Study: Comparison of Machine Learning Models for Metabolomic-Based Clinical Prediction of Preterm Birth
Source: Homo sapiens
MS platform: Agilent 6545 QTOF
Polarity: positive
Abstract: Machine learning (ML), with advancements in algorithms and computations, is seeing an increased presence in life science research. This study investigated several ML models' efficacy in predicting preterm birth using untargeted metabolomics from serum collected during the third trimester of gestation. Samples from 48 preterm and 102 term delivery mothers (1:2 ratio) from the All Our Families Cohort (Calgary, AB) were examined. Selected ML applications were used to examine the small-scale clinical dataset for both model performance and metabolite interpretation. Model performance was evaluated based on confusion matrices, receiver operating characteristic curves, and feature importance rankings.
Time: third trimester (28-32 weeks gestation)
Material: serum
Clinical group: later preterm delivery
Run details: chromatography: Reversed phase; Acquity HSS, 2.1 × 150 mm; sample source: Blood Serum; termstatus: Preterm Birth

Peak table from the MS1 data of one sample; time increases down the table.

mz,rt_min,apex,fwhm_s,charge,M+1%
439.198,9.41,4.3e2,5,-,-
265.214,9.41,4.7e2,6,-,-
218.108,9.41,4.3e2,4,-,-
524.851,9.42,9.4e2,14,2,57
197.594,9.42,7.9e2,2,-,-
343.187,9.42,4.6e2,4,-,-
439.229,9.43,1.2e3,3,-,-
635.335,9.43,6.1e2,3,-,-
419.147,9.43,5.8e2,4,-,-
299.106,9.43,5.0e2,4,-,-
347.218,9.43,4.7e2,7,-,-
220.133,9.44,2.4e3,4,1,12
217.159,9.44,2.1e3,3,-,-
178.088,9.44,1.3e3,5,-,-
234.185,9.44,1.2e3,3,-,-
258.080,9.44,1.0e3,4,-,-
434.150,9.44,9.5e2,3,-,-
315.682,9.44,8.9e2,3,2,47
231.174,9.44,8.4e2,4,-,-
363.177,9.44,5.3e2,4,-,-
393.123,9.44,4.7e2,4,-,-
641.351,9.44,4.5e2,2,-,-
345.182,9.44,4.5e2,2,-,-
356.135,9.44,4.4e2,2,-,-
551.383,9.44,3.0e3,3,1,33
291.156,9.44,1.4e3,4,-,-
502.838,9.44,1.3e3,11,-,-
453.276,9.44,1.3e3,3,2,53
360.148,9.44,1.0e3,5,-,-
421.118,9.44,1.0e3,4,-,-
157.575,9.44,7.3e2,4,-,-
175.112,9.44,5.2e2,4,-,-
381.192,9.44,4.4e2,5,-,-
203.107,9.44,4.3e2,3,-,-
329.208,9.45,2.1e3,5,1,22
573.365,9.45,1.8e3,3,1,35
228.101,9.45,1.0e3,5,-,-
227.101,9.45,9.2e2,3,-,-
660.488,9.45,8.9e2,11,-,-
418.164,9.45,6.8e2,4,-,-
57.069,9.45,6.5e2,5,-,-
211.127,9.45,6.0e2,5,-,-
248.201,9.45,5.9e2,4,-,-
433.256,9.45,5.7e2,3,-,-
229.100,9.45,5.6e2,4,-,-
417.147,9.45,5.0e2,4,-,-
485.145,9.45,1.9e3,3,1,23
325.177,9.45,7.9e2,5,-,-
332.331,9.46,6.5e2,7,-,-
367.208,9.46,6.4e2,4,-,-
500.273,9.46,5.5e2,3,-,-
505.315,9.47,2.9e3,14,2,51
478.291,9.47,1.3e3,4,1,29
305.208,9.47,1.8e3,17,1,19
666.446,9.47,1.7e3,11,-,-
503.340,9.47,6.9e2,13,-,-
333.167,9.48,4.8e2,5,-,-
143.958,9.48,4.2e2,40,-,-
506.319,9.49,5.4e2,14,-,-
337.104,9.49,1.9e3,3,1,19
327.192,9.49,4.7e2,8,-,-
472.312,9.50,5.8e2,12,-,-
387.271,9.50,5.1e2,4,-,-
643.301,9.50,4.4e2,3,-,-
585.370,9.50,4.2e2,9,-,-
481.326,9.50,8.2e2,11,-,-
621.320,9.50,5.0e2,2,-,-
317.172,9.51,8.4e2,4,-,-
177.080,9.51,5.8e2,4,-,-
319.225,9.51,1.7e3,5,1,26
372.109,9.51,1.2e3,4,-,-
350.127,9.51,9.3e2,3,-,-
715.238,9.52,2.9e3,3,1,29
310.156,9.52,1.1e3,4,-,-
409.140,9.52,6.7e2,4,-,-
693.255,9.52,6.0e2,3,-,-
227.201,9.52,5.2e2,4,-,-
411.138,9.52,4.6e2,3,-,-
691.258,9.52,4.3e2,3,-,-
713.240,9.52,1.8e3,3,1,36
215.582,9.52,1.3e3,4,-,-
502.292,9.52,5.1e2,3,-,-
216.581,9.52,4.8e2,3,-,-
296.161,9.52,4.5e2,3,-,-
277.177,9.52,4.4e2,12,-,-
279.156,9.53,2.0e3,4,-,-
480.825,9.53,1.6e3,13,-,-
261.183,9.53,5.5e2,6,-,-
312.153,9.53,4.5e2,3,-,-
484.306,9.54,5.4e2,16,-,-
483.804,9.55,1.9e3,12,-,-
622.890,9.55,7.0e2,12,-,-
450.298,9.55,6.2e2,13,-,-
236.640,9.56,5.6e2,4,-,-
288.633,9.56,5.3e2,5,-,-
280.150,9.56,1.2e3,5,-,-
616.461,9.56,1.1e3,11,-,-
644.903,9.56,4.6e2,11,-,-
357.278,9.57,2.0e3,4,1,34
482.323,9.57,1.3e3,5,-,-
209.154,9.57,8.5e2,4,-,-
200.201,9.57,5.2e2,5,-,-
504.305,9.57,5.4e2,8,-,-
333.203,9.57,5.2e2,17,-,-
291.647,9.58,7.9e2,5,-,-
250.180,9.58,6.8e2,18,-,-
544.338,9.58,2.5e3,4,1,35
566.320,9.58,9.5e2,5,1,30
373.198,9.58,4.6e2,4,-,-
899.588,9.58,4.4e2,14,-,-
458.812,9.59,1.7e3,12,2,53
644.402,9.59,6.8e2,12,-,-
619.911,9.60,5.9e2,11,-,-
383.167,9.60,4.4e2,7,-,-
321.239,9.60,4.6e2,21,-,-
622.389,9.61,1.0e3,11,-,-
347.161,9.61,9.2e2,4,-,-
347.181,9.61,5.1e2,5,-,-
461.792,9.61,2.1e3,12,2,33
313.096,9.63,7.3e2,4,-,-
311.127,9.63,4.8e2,4,-,-
572.435,9.63,1.0e3,10,-,-
361.233,9.63,4.3e2,4,-,-
526.300,9.64,2.0e3,6,1,29
258.623,9.64,1.7e3,4,2,37
600.877,9.64,9.7e2,11,-,-
335.218,9.64,8.8e2,5,-,-
291.231,9.65,2.5e3,3,1,23
453.245,9.65,2.0e3,3,1,23
363.177,9.65,1.6e3,4,1,21
285.101,9.65,4.2e2,4,-,-
284.331,9.65,8.4e2,11,-,-
605.385,9.65,8.3e2,7,1,36
123.044,9.65,8.1e2,3,-,-
235.168,9.65,6.4e2,5,-,-
548.274,9.65,4.6e2,3,-,-
179.106,9.66,1.7e3,4,-,-
677.443,9.66,5.8e2,8,-,-
601.378,9.66,4.3e2,10,-,-
597.898,9.66,7.7e2,9,-,-
578.363,9.67,1.8e3,15,1,24
855.563,9.67,8.8e2,11,1,49
436.799,9.67,1.6e3,11,2,55
600.376,9.67,1.5e3,9,-,-
524.274,9.67,1.2e3,4,-,-
267.175,9.67,5.3e2,6,-,-
270.623,9.68,8.3e2,4,-,-
428.286,9.68,6.6e2,13,-,-
347.218,9.68,1.3e3,4,-,-
578.864,9.68,1.1e3,15,-,-
293.150,9.68,9.4e2,3,-,-
598.399,9.68,4.7e2,11,-,-
575.885,9.69,9.3e2,12,2,65
140.068,9.70,1.6e3,9,-,-
569.341,9.70,6.3e2,4,-,-
642.245,9.70,4.7e2,5,-,-
303.647,9.70,4.3e2,3,-,-
600.279,9.71,8.5e2,5,-,-
200.201,9.71,1.8e3,4,-,-
287.633,9.71,1.6e3,5,-,-
590.320,9.71,1.6e3,4,1,29
627.297,9.71,1.5e3,5,-,-
289.134,9.71,9.1e2,6,-,-
547.298,9.71,8.0e2,3,-,-
602.277,9.71,4.3e2,4,-,-
610.308,9.72,3.0e3,4,1,24
568.336,9.72,1.8e3,5,-,-
604.291,9.72,1.7e3,6,1,23
289.631,9.72,1.2e3,5,2,38
558.293,9.72,1.1e3,4,-,-
548.298,9.72,8.2e2,5,2,77
271.658,9.72,5.9e2,6,-,-
621.280,9.72,4.5e2,8,-,-
801.986,9.72,2.0e3,3,2,83
798.977,9.72,7.4e2,3,2,96
287.131,9.73,1.6e3,6,1,32
546.795,9.73,8.2e2,4,1,39
813.985,9.73,6.5e2,3,2,74
281.644,9.73,4.4e2,5,-,-
550.302,9.73,6.3e2,3,-,-
559.296,9.73,5.5e2,4,-,-
325.670,9.73,4.3e2,7,-,-
288.633,9.74,2.5e3,6,-,-
811.537,9.74,1.9e3,10,1,35
619.256,9.74,7.8e2,6,1,40
806.581,9.74,5.3e2,11,-,-
628.298,9.74,4.6e2,6,-,-
560.297,9.74,4.4e2,3,-,-
551.311,9.75,1.3e3,4,2,55
299.218,9.75,5.5e2,5,-,-
453.245,9.75,2.2e3,4,1,20
291.647,9.76,2.5e3,6,2,36
300.633,9.77,4.5e2,4,-,-
414.786,9.77,1.4e3,14,-,-
368.193,9.77,5.9e2,3,-,-
236.222,9.78,9.1e2,4,-,-
233.193,9.78,6.2e2,5,-,-
219.196,9.78,1.4e3,4,-,-
553.872,9.78,1.3e3,11,2,53
326.377,9.78,1.1e3,5,-,-
291.193,9.79,1.1e3,6,-,-
255.175,9.79,8.8e2,4,-,-
557.353,9.79,5.8e2,16,-,-
307.166,9.79,2.3e3,3,1,21
325.176,9.79,1.0e3,4,-,-
149.024,9.79,7.1e2,4,-,-
415.287,9.79,6.0e2,14,-,-
528.409,9.80,8.4e2,9,-,-
250.179,9.80,5.1e2,10,-,-
556.350,9.81,2.4e3,13,2,69
411.271,9.81,2.0e3,3,1,22
327.213,9.81,1.6e3,4,-,-
454.291,9.81,1.1e3,4,-,-
418.266,9.81,6.5e2,13,-,-
352.199,9.82,7.9e2,4,-,-
347.161,9.83,9.5e2,5,-,-
437.192,9.83,8.2e2,8,-,-
307.188,9.83,4.3e2,3,-,-
279.195,9.83,2.8e3,4,1,15
295.189,9.83,5.8e2,5,-,-
347.181,9.84,9.5e2,9,-,-
202.591,9.84,7.8e2,3,-,-
762.555,9.84,6.9e2,12,-,-
391.164,9.84,9.9e2,4,-,-
325.198,9.85,5.0e2,3,-,-
531.859,9.86,1.8e3,11,2,57
319.223,9.86,9.0e2,10,-,-
673.422,9.86,5.7e2,15,-,-
395.752,9.86,1.5e3,10,-,-
263.198,9.86,1.2e3,5,-,-
315.231,9.86,4.6e2,3,-,-
737.500,9.87,1.9e3,8,1,30
392.773,9.87,7.6e2,9,-,-
471.288,9.87,4.8e2,9,-,-
673.924,9.88,4.6e2,11,-,-
535.339,9.89,7.3e2,13,-,-
373.236,9.90,9.7e2,6,-,-
339.213,9.91,1.0e3,4,-,-
267.647,9.91,2.3e3,4,2,30
509.846,9.91,2.2e3,12,2,56
513.326,9.91,8.7e2,11,-,-
501.332,9.91,6.2e2,12,-,-
651.911,9.93,7.7e2,13,2,43
343.223,9.93,5.8e2,8,-,-
339.192,9.94,7.0e2,5,-,-
236.096,9.94,6.5e2,4,-,-
649.433,9.94,4.5e2,9,-,-
315.195,9.95,2.3e3,3,-,-
368.218,9.95,1.4e3,3,1,22
197.594,9.95,1.3e3,4,2,33
421.746,9.95,7.8e2,4,2,59
619.304,9.95,6.9e2,3,1,45
400.125,9.95,1.9e3,3,1,20
218.106,9.95,1.1e3,4,2,35
651.409,9.95,1.0e3,13,-,-
641.287,9.95,7.4e2,2,-,-
177.081,9.95,6.6e2,5,-,-
321.239,9.95,6.4e2,21,-,-
337.176,9.95,6.1e2,3,-,-
351.213,9.95,4.6e2,7,-,-
274.180,9.96,2.5e3,4,1,21
349.168,9.96,2.1e3,3,2,38
332.138,9.96,1.5e3,4,-,-
546.354,9.96,9.2e2,4,-,-
350.167,9.96,8.8e2,3,-,-
317.208,9.96,8.1e2,7,-,-
101.949,9.96,7.6e2,12,-,-
221.117,9.96,6.8e2,5,-,-
165.075,9.96,6.5e2,5,-,-
334.135,9.96,5.1e2,3,-,-
235.133,9.96,5.1e2,5,-,-
249.184,9.97,2.7e3,4,-,-
718.529,9.97,1.1e3,8,1,38
482.753,9.97,7.9e2,2,2,62
435.135,9.97,6.8e2,4,-,-
107.966,9.97,5.2e2,17,-,-
316.197,9.97,4.6e2,3,-,-
957.630,9.97,4.3e2,8,-,-
393.158,9.97,2.9e3,5,1,21
328.179,9.97,2.9e3,4,2,38
194.593,9.97,2.8e3,5,2,25
215.107,9.97,2.7e3,5,2,31
670.315,9.97,1.9e3,3,1,32
209.117,9.97,1.2e3,4,-,-
639.384,9.97,6.5e2,4,-,-
310.668,9.97,5.1e2,3,-,-
349.234,9.97,4.8e2,3,-,-
332.221,9.98,2.8e3,4,1,20
449.148,9.98,1.6e3,5,1,26
165.054,9.98,9.0e2,4,-,-
297.240,9.98,7.8e2,5,-,-
203.107,9.98,7.7e2,5,-,-
363.156,9.98,7.3e2,4,-,-
345.166,9.98,5.8e2,4,-,-
408.122,9.98,5.6e2,6,-,-
293.173,9.98,4.3e2,6,-,-
206.101,9.98,2.6e3,5,2,34
269.138,9.98,1.3e3,4,-,-
410.147,9.98,5.2e2,4,-,-
484.383,9.98,5.0e2,7,-,-
253.143,9.98,4.8e2,5,-,-
629.898,9.99,1.0e3,12,-,-
237.112,9.99,9.5e2,4,-,-
333.202,9.99,5.7e2,15,-,-
648.932,9.99,6.4e2,13,-,-
629.396,10.00,1.6e3,12,-,-
626.918,10.01,8.4e2,12,2,71
319.186,10.01,5.2e2,5,-,-
487.833,10.02,2.6e3,11,2,43
490.812,10.02,2.4e3,12,-,-
539.318,10.02,1.4e3,5,1,26
369.202,10.02,5.2e2,3,-,-
630.399,10.02,4.4e2,12,-,-
400.722,10.03,9.6e2,3,2,35
335.219,10.03,4.3e2,13,-,-
305.209,10.03,1.0e3,10,-,-
498.255,10.03,5.1e2,3,-,-
476.274,10.04,2.9e3,4,1,20
246.623,10.04,8.0e2,4,-,-
608.387,10.04,5.9e2,14,-,-
491.313,10.04,8.5e2,12,-,-
479.319,10.04,6.2e2,12,2,58
261.182,10.05,7.1e2,9,-,-
504.309,10.05,5.9e2,3,-,-
132.004,10.05,5.2e2,29,-,-
327.192,10.06,2.5e3,5,-,-
359.218,10.06,1.1e3,4,-,-
269.208,10.06,6.7e2,14,-,-
604.906,10.07,9.0e2,14,2,75
339.192,10.07,6.9e2,5,-,-
429.143,10.07,5.6e2,4,-,-
255.193,10.07,4.5e2,4,-,-
186.981,10.07,4.3e2,24,-,-
607.384,10.07,2.1e3,12,2,64
457.306,10.07,6.9e2,11,2,56
279.194,10.07,5.7e2,4,-,-
465.820,10.08,2.4e3,12,2,52
680.462,10.08,1.6e3,11,1,26
674.503,10.08,1.0e3,11,1,30
202.591,10.08,7.6e2,3,-,-
505.310,10.08,4.4e2,11,-,-
307.188,10.09,4.4e2,3,-,-
913.604,10.11,6.6e2,11,-,-
459.355,10.11,5.8e2,3,-,-
467.260,10.12,1.1e3,7,1,28
295.644,10.12,6.9e2,5,-,-
586.373,10.12,6.5e2,16,-,-
296.146,10.12,4.6e2,7,-,-
515.312,10.13,1.8e3,4,2,49
603.297,10.13,7.8e2,4,-,-
445.312,10.13,6.7e2,9,-,-
576.279,10.13,4.5e2,5,-,-
991.668,10.13,4.5e2,3,-,-
297.648,10.13,4.5e2,7,-,-
595.256,10.13,4.5e2,5,-,-
586.308,10.13,1.2e3,4,1,23
580.290,10.13,8.6e2,6,1,36
298.145,10.13,6.1e2,5,-,-
597.280,10.13,4.6e2,5,-,-
524.299,10.13,4.5e2,4,-,-
104.107,10.14,2.9e3,5,-,-
540.317,10.14,5.0e2,5,2,71
309.182,10.14,4.8e2,5,-,-
140.068,10.15,1.7e3,6,-,-
292.655,10.15,1.2e3,7,2,40
274.273,10.15,5.3e2,23,-,-
312.229,10.15,8.5e2,4,-,-
297.146,10.16,1.4e3,7,-,-
98.984,10.16,1.3e3,4,-,-
582.893,10.16,1.3e3,14,2,60
480.308,10.16,4.3e2,3,-,-
430.768,10.16,4.2e2,6,-,-
329.208,10.17,8.0e2,10,-,-
585.371,10.18,2.6e3,13,2,62
446.786,10.18,2.3e3,12,2,37
435.293,10.18,6.9e2,12,2,40
250.178,10.18,4.7e2,21,-,-
630.477,10.19,9.0e2,10,-,-
663.428,10.19,5.6e2,7,-,-
490.634,10.19,4.3e2,11,-,-
443.807,10.20,2.1e3,12,2,46
869.578,10.20,1.1e3,11,1,45
147.031,10.21,4.2e2,23,-,-
69.994,10.21,2.0e3,124,-,-
371.095,10.21,7.7e2,4,-,-
392.174,10.21,6.4e2,4,-,-
394.172,10.22,4.4e2,3,-,-
369.099,10.23,1.3e3,3,-,-
475.959,10.23,4.9e2,12,3,92
319.223,10.24,2.2e3,6,-,-
560.879,10.24,1.7e3,12,-,-
522.354,10.25,1.8e3,5,1,28
544.336,10.25,7.5e2,6,-,-
280.654,10.25,7.2e2,5,-,-
461.284,10.26,6.1e2,13,-,-
345.166,10.27,1.4e3,4,-,-
561.381,10.27,1.0e3,12,-,-
552.365,10.27,5.2e2,12,-,-
384.214,10.28,4.3e2,3,-,-
680.431,10.28,6.8e2,13,1,42
